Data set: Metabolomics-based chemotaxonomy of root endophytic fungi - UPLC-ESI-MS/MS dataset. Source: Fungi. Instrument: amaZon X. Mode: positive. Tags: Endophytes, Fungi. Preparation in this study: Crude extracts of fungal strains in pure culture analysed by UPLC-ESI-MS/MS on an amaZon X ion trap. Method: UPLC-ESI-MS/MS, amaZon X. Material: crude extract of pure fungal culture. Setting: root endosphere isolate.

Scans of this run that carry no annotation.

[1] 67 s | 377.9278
159.0930 (784), 171.0819 (390), 196.9864 (277), 211.1185 (363), 249.0882 (270), 251.0820 (999), 252.1357 (446), 253.1603 (708), 358.9092 (302), 361.2685 (372)

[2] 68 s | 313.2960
103.0532 (778), 113.1337 (900), 214.9907 (799), 237.0883 (828), 239.1366 (901), 253.0258 (906), 255.2133 (840), 267.0521 (991), 294.0834 (853), 295.0802 (999)

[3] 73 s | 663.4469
334.0667 (109), 495.1252 (263), 495.3695 (190), 496.2199 (243), 549.2381 (90), 551.2653 (947), 552.1862 (328), 552.3324 (122), 607.2921 (999), 608.2991 (294)

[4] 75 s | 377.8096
157.0876 (151), 159.0202 (133), 171.0329 (397), 197.0363 (192), 249.9711 (126), 251.1199 (999), 252.1124 (242), 253.1434 (257), 361.3080 (172), 362.2223 (162)

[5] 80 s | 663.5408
336.0645 (112), 495.2554 (217), 496.2061 (238), 549.1455 (155), 551.2433 (717), 551.4645 (138), 552.2807 (325), 607.3320 (999), 608.2929 (227), 628.9932 (71)

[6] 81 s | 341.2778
181.1157 (334), 238.9908 (381), 241.0222 (275), 265.3345 (274), 282.2414 (999), 283.0994 (674), 313.9592 (311), 319.1136 (568), 321.3126 (545), 322.0530 (280)

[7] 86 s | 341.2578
191.2093 (380), 196.9281 (392), 199.1022 (360), 221.0416 (700), 251.0842 (302), 281.0489 (999), 285.3010 (713), 296.2516 (307), 303.9592 (456), 314.1780 (347)

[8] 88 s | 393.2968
251.0542 (246), 253.1292 (193), 260.0598 (250), 267.1197 (279), 268.1561 (999), 269.2645 (357), 305.2691 (274), 335.1497 (283), 376.2509 (495), 377.2416 (297)

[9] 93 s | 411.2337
283.1441 (999), 307.2093 (457), 334.0176 (562), 335.0873 (456), 336.1683 (985), 367.3679 (613), 377.3279 (605), 388.8381 (625), 391.2875 (817), 394.2013 (783)

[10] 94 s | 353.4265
164.9855 (126), 212.8683 (154), 214.9273 (540), 241.1780 (136), 257.2419 (159), 284.9413 (254), 285.1467 (161), 320.8967 (129), 334.1227 (999), 335.0394 (322)

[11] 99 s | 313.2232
109.1350 (634), 137.0438 (501), 159.0844 (367), 164.8930 (399), 165.0569 (428), 237.0531 (583), 239.1331 (890), 278.0846 (999), 283.0519 (568), 296.1910 (564)

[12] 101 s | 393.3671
170.9591 (220), 251.1319 (752), 255.3170 (317), 267.1939 (337), 268.1616 (849), 268.3266 (227), 269.0403 (421), 295.1484 (218), 308.9938 (243), 376.2677 (999)
